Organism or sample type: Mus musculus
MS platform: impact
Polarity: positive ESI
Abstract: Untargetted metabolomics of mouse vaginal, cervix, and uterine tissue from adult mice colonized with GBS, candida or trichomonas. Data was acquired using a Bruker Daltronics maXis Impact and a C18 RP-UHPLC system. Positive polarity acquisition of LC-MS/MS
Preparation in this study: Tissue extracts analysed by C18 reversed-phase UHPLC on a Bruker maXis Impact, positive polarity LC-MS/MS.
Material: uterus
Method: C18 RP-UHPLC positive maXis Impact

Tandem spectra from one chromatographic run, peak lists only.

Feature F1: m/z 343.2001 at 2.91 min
Major: 123.117 145.050 202.107. Minor: 102.091 124.120 203.113 269.924 284.196 331.217.

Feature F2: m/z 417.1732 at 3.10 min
Major: 202.108 417.174. Minor: 123.115 213.072 216.133 245.153 320.895 330.399 350.871 368.875.

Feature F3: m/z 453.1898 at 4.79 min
Major: 453.190. Minor: 370.881 388.888 414.859 446.859.

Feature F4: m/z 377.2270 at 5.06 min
Major: 377.222. Minor: 202.108 290.897 300.911 308.909 312.915 327.891 375.209.

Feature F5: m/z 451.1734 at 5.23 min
Major: 451.174. Minor: 133.063 184.073 202.112 354.882.

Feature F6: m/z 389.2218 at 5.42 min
Major: 389.221. Minor: 123.121 143.091 184.073 202.106 269.922 328.876 368.875.

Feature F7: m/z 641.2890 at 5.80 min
Major: 119.086 166.041 175.044 184.075 233.076 242.083 300.113 367.150 367.652 437.195. Minor: 153.033 161.095 236.090 254.102 275.046 277.077 301.118 302.115 309.118 319.081 379.109 391.110 434.188 438.197 471.183 489.171 525.176.

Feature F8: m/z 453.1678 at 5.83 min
Major: 282.281 283.280. Minor: 86.097 184.073 247.087 269.106 282.239 287.111 300.287 351.182 369.196 370.873.

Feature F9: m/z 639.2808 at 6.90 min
Major: 184.074 477.229 639.282. Minor: 86.096 185.077 228.981 283.261 298.983 317.000 335.005 341.305 373.020 388.104 391.032 421.205 459.212 459.309 463.343 464.344 478.230 494.243 495.239 496.243 583.298 585.322 636.386 636.441 637.401.

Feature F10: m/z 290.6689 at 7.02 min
Major: 104.107 112.991 125.000 131.001 149.013 154.942 167.044 180.956 184.074 216.979 228.980. Minor: 86.095 118.920 136.931 139.030 148.040 150.036 158.039 162.948 163.017 172.951 190.963 198.969 210.969 214.941 254.999 258.042 270.138.

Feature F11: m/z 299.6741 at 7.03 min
Major: 104.107 112.990 131.002 136.932 149.014 154.942 172.953 180.958 184.073 190.963 198.967 210.968 216.979 228.979. Minor: 86.097 105.110 118.922 125.000 139.031 150.038 162.947 163.015 167.023 185.079 192.957 240.100 246.988 258.040.

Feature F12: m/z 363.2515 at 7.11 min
Major: 154.943 184.073 363.251. Minor: 86.097 104.109 124.999 136.929 163.017 172.953 190.965 192.960 215.060 223.129 243.054 245.069 246.988 263.081 283.264 316.994 331.218 335.006.

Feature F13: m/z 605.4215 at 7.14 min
Major: 184.073 605.423. Minor: 86.098 104.107 125.000 155.010 185.074 198.970 225.111 266.285 341.310 342.307 343.309 463.341 464.346 465.359 467.336 477.229 478.332 495.236 506.288 506.364 534.249 561.280 562.316.

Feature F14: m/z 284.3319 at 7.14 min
Major: 154.942 172.953 284.332. Minor: 104.109 112.991 118.920 125.001 131.002 136.933 139.031 149.013 162.948 180.959 184.074 185.078 190.963 192.961 198.968 210.969 216.979 228.982 246.990 269.923.

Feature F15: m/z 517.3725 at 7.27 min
Major: 517.371. Minor: 104.107 184.075 228.979 257.008 327.109.

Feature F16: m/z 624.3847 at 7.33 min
Major: 622.028. Minor: 184.073 475.995 477.990 483.370 540.005 558.016.

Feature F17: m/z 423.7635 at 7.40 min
Major: 86.097 125.000 163.016 181.028 184.074 229.075 247.086 259.120 269.106 287.117 331.216 333.174 351.185 352.188 369.195 370.198 387.208 388.210 419.255. Minor: 180.959 231.092 251.097 257.105 270.110 273.102 288.123 313.202 335.188.

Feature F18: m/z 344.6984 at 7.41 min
Major: 163.017 184.073 211.066 217.075 229.076 247.086. Minor: 86.097 109.101 124.999 154.942 155.038 158.997 172.954 173.049 181.025 181.054 199.064 201.083 203.062 210.970 219.094 221.072 230.083 235.089 239.056 248.091 283.263 331.220.

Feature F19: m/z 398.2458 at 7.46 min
Major: 184.073 337.208 398.246. Minor: 86.097 124.999 136.930 154.944 163.017 172.955 338.211 355.207.

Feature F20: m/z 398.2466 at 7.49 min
Major: 184.074 337.204 398.245. Minor: 86.097 125.004 136.933 154.942 163.018 264.270 329.205 363.301 379.767.

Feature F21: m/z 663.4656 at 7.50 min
Major: 184.074 663.466. Minor: 86.097 109.102 137.062 146.983 185.077 277.216 341.303 477.357 478.347 479.336 524.387 603.322 660.428 661.397.

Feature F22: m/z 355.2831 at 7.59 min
Major: 355.283. Minor: 86.097 154.940 172.952 184.073 217.074 229.073 243.056 247.085 257.073 285.175 303.181 335.187.

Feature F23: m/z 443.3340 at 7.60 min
Major: 443.335. Minor: 86.097 125.000 163.015 172.953 181.026 183.032 184.074 213.045 217.036 223.064 239.058 241.067 243.058 257.071 261.131 267.057 269.066 277.078 337.209 338.208 356.219 365.160 373.166 391.174 409.188 419.248 441.300.

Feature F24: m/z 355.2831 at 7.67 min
Major: 303.187 355.283. Minor: 124.998 154.941 163.016 184.074 207.032 225.044 243.058 335.192.

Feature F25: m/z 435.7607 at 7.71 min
Major: 86.097 124.999 155.008 163.017 184.074 201.040 229.079 241.074 243.090 247.091 255.053 257.070 275.120 285.089 293.103 331.157 331.218 349.168 351.189 367.178 369.192 375.181 387.208 389.169 393.193 397.228 407.174 419.263.

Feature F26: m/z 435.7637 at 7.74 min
Major: 86.096 125.001 136.932 163.015 181.026 184.074 257.075 275.114 297.140 349.165 363.151 375.184 377.198 379.217 391.179 393.196 394.197 397.228 411.204 415.238 419.252 420.267. Minor: 227.062 229.075 253.076 257.105 285.101 293.108.

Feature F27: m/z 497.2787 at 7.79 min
Major: 184.073 362.259 371.266 371.767 441.217 497.280. Minor: 86.098 104.106 180.956 190.965 198.969 216.978 253.143 258.041 261.154 264.269 281.108 283.088 299.118 322.347 362.759 363.265 372.267 380.268 380.774 442.223 478.332 479.329.

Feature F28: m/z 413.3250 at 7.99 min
Major: 413.325. Minor: 184.073 311.299 312.297.

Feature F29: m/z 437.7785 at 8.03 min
Major: 86.097 124.998 163.017 181.027 184.074 229.074 247.087 269.107 287.115 333.172 337.206 339.219 351.184 352.188 369.197 370.204 375.182 387.204 388.211 393.191. Minor: 95.087 98.982 251.093 288.121 355.216 359.254 394.192 419.264.

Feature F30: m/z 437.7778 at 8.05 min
Major: 86.098 124.999 163.017 184.074 229.074 247.086 269.105 287.115 319.195 333.173 337.206 338.211 339.223 351.186 355.216 369.197 387.206 388.209. Minor: 136.932 157.019 181.026 198.967 352.190 359.241 370.199 391.186 393.198.

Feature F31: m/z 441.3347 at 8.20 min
Major: 438.504 439.510 441.336. Minor: 86.097 124.999 163.013 184.073 247.086 363.183 375.194 439.464.

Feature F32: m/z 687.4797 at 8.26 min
Major: 184.074 685.466 687.481. Minor: 145.100 163.111 169.101 187.112 189.131 279.160 319.219 335.218 336.224 341.309 371.262 375.253 391.204 391.247 503.367 529.416 545.421 546.436 547.434 549.493 684.452.

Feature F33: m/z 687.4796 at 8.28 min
Major: 685.464 687.481. Minor: 121.066 147.080 163.112 184.074 187.110 205.124 267.265 280.191 301.216 313.277 319.222 335.182 335.221 336.223 341.306 342.313 373.234 391.245 392.246 503.371 545.424 546.425 547.423 549.498 684.388 684.453.

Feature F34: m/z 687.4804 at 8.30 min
Major: 685.466 687.481. Minor: 121.066 184.074 185.076 187.110 205.122 279.161 317.213 319.225 320.225 335.220 336.223 341.304 349.204 375.250 391.244 392.248 478.333 503.375 503.410 545.419 546.424 547.433 548.438 627.396 684.453.

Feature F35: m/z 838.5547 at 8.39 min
Major: 184.074 653.475 655.491 777.467 779.484 836.541 838.557. Minor: 86.097 146.983 185.077 651.460 652.464 654.477 656.495 657.499 775.452 776.456 778.472 780.486 781.493 834.525 835.532.

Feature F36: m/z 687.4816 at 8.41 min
Major: 685.467 687.480. Minor: 184.074 317.208 335.221 373.235 391.246 684.448 685.964.

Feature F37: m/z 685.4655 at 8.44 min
Major: 685.466. Minor: 125.001 184.074 264.270 283.261 317.210 318.211 333.205 335.220 336.225 373.237 375.249 389.231 391.247 392.251 547.361 587.393 682.365 682.447 682.602 683.339 683.448.

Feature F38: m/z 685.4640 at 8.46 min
Major: 685.466. Minor: 184.073 317.209 318.211 333.202 335.221 336.223 351.255 353.234 373.235 374.247 375.253 389.233 391.245 392.254 547.359 571.361 682.439 683.453.

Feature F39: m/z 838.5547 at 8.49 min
Major: 184.074 655.492 656.495 779.484 838.557. Minor: 86.097 146.982 185.077 651.463 652.463 653.476 654.477 657.500 658.511 776.454 777.469 778.473 780.488 781.492 835.524 836.539.

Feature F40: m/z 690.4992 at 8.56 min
Major: 184.075 687.476 688.484 690.499. Minor: 335.221 336.222 337.274 353.230 354.232 381.299 391.247 409.259 686.465 688.399.

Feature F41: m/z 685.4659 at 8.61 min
Major: 683.451 685.465. Minor: 184.075 283.263 311.298 317.208 318.215 319.228 333.204 334.202 335.222 347.181 353.232 373.236 389.233 390.234 391.245 392.246 409.256 545.348 682.436.

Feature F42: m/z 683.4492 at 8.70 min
Major: 683.451. Minor: 140.067 147.117 184.072 283.268 293.213 311.300 312.297 317.169 317.209 319.226 320.237 333.204 335.220 337.277 373.236 375.251 389.228 390.235 543.405 681.381 681.439.

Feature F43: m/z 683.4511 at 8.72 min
Major: 683.450. Minor: 157.104 184.074 277.216 297.239 317.211 318.211 319.225 320.226 333.204 334.208 335.218 347.184 373.240 374.240 375.251 389.229 390.236 391.241 547.361 680.461 681.437.

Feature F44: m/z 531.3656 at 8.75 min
Major: 528.321 529.341 529.410 531.367. Minor: 191.068 195.099 251.131 431.344.

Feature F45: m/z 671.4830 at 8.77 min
Major: 669.468 671.485. Minor: 184.074 311.259 319.224 335.261 375.249 668.394 668.460 669.392 669.773 669.962.

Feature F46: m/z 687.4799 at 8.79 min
Major: 684.454 685.466 687.483. Minor: 184.073 185.079 319.225 333.204 334.208 335.222 336.216 337.266 349.200 351.216 367.253 374.235 375.245 377.270 389.233 390.236 391.251 405.236 547.361 561.379 573.372 587.396 667.453 668.448 683.460.

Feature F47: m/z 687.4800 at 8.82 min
Major: 684.453 685.465 687.481. Minor: 184.073 319.223 321.242 333.202 334.204 335.217 349.200 351.217 375.255 377.273 389.230 390.238 391.247 392.254 405.227 407.235 547.361 549.489 573.376 587.385 667.451 683.459.

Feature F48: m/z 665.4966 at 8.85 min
Major: 665.497. Minor: 184.072 313.273 317.212 351.216 353.230 354.234 373.235 409.257 410.257 662.466 663.399 663.481.

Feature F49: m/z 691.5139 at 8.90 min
Major: 688.486 689.496 691.512. Minor: 95.086 184.075 185.076 339.291 340.297 351.217 353.231 354.237 375.246 409.197 409.256 410.262 505.353 591.431 687.471 688.358 688.784 689.118.

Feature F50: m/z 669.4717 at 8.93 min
Major: 666.499 669.470. Minor: 317.211 318.213 319.227 335.257 353.230 373.232 374.238 375.248 391.250 409.262 410.266 665.498 666.380 667.458 667.502.

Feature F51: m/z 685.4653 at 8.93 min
Major: 683.449 685.465. Minor: 184.072 227.130 229.147 319.225 320.227 333.202 334.208 335.223 339.292 347.183 349.197 373.239 375.254 389.231 390.235 391.245 403.209 405.228 409.249 493.385 545.349 559.367 597.411 665.439 683.295 683.328.
